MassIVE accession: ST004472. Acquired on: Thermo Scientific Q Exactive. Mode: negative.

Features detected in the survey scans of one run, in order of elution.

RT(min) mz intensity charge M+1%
15.67 475.949 9.7e4 - -
15.67 123.048 9.5e4 - -
15.67 381.009 8.3e4 - -
15.67 248.985 7.8e4 - -
15.67 258.047 6.7e4 - -
15.67 868.923 6.4e4 - -
15.67 248.996 6.4e4 - -
15.67 640.457 6.3e4 - -
15.67 117.019 5.6e4 - -
15.67 138.987 5.3e4 - -
15.68 196.994 3.5e5 - -
15.68 101.061 1.8e5 - -
15.68 227.086 1.6e5 - -
15.68 258.986 1.4e5 - -
15.68 98.975 1.1e5 - -
15.68 267.090 9.9e4 - -
15.68 463.968 9.5e4 - -
15.68 494.969 8.8e4 - -
15.68 200.023 8.3e4 - -
15.68 239.039 7.6e4 - -
15.68 136.052 7.4e4 - -
15.68 101.010 7.3e4 - -
15.68 508.964 6.7e4 - -
15.68 103.022 6.4e4 - -
15.69 223.125 3.9e5 - -
15.69 100.010 2.0e5 - -
15.69 99.037 1.0e5 - -
15.69 183.069 6.5e4 - -
15.70 114.936 4.1e5 - -
15.70 116.928 3.3e5 - -
15.70 434.948 2.1e5 - -
15.70 352.945 2.0e5 - -
15.70 156.998 1.0e5 - -
15.70 155.065 8.7e4 - -
15.70 74.024 7.8e4 - -
15.70 556.944 7.2e4 - -
15.70 157.994 6.6e4 - -
15.70 143.075 5.7e4 - -
15.70 122.024 5.7e4 - -
15.70 313.171 5.7e4 - -
15.70 347.990 5.1e4 - -
15.70 365.031 4.8e4 - -
15.70 144.046 4.6e4 - -
15.71 82.003 7.9e4 - -
15.71 389.291 5.6e4 - -
15.71 114.019 4.4e4 - -
15.72 83.025 4.2e5 - -
15.72 135.045 1.1e5 - -
15.72 232.979 9.0e4 - -
15.72 344.958 7.0e4 - -
15.72 129.976 4.3e4 - -
15.72 263.149 4.2e4 - -
15.73 116.934 2.5e5 - -
15.73 278.000 1.7e5 - -
15.73 147.946 1.4e5 - -
15.73 173.957 4.9e4 - -
15.74 172.957 3.8e5 - -
15.74 224.165 3.3e5 1 16
15.74 154.947 2.3e5 - -
15.74 235.953 1.8e5 - -
15.74 283.264 9.0e4 - -
15.74 135.971 7.7e4 - -
15.74 136.052 5.0e4 - -
15.75 176.983 4.2e5 - -
15.75 260.998 2.4e5 - -
15.75 138.019 2.3e5 - -
15.75 104.035 1.4e5 - -
15.75 299.006 1.2e5 - -
15.75 148.970 1.1e5 - -
15.75 313.930 9.5e4 - -
15.75 162.940 7.8e4 - -
15.75 293.999 7.1e4 - -
15.75 155.065 7.0e4 - -
15.75 130.060 6.1e4 - -
15.75 622.916 5.8e4 - -
15.75 355.977 5.8e4 - -
15.75 474.940 4.8e4 - -
15.75 254.961 4.2e4 - -
15.75 232.924 4.1e4 - -
15.76 158.989 9.8e4 - -
15.76 283.028 9.1e4 - -
15.76 181.088 6.0e4 - -
15.76 135.945 5.1e4 - -
15.77 101.981 3.9e5 - -
15.77 115.920 9.7e4 - -
15.77 98.975 9.5e4 - -
15.77 147.962 7.6e4 - -
15.77 239.039 6.9e4 - -
15.77 126.951 5.6e4 - -
15.78 104.035 1.3e5 - -
15.78 76.970 1.2e5 - -
15.78 77.015 4.7e4 - -
15.79 132.923 7.6e4 - -
15.79 140.990 4.6e4 - -
15.80 236.952 2.6e5 - -
15.80 96.976 1.4e5 - -
15.80 160.935 1.3e5 - -
15.80 118.927 6.2e4 - -
15.80 262.955 5.8e4 - -
15.80 227.201 5.6e4 - -
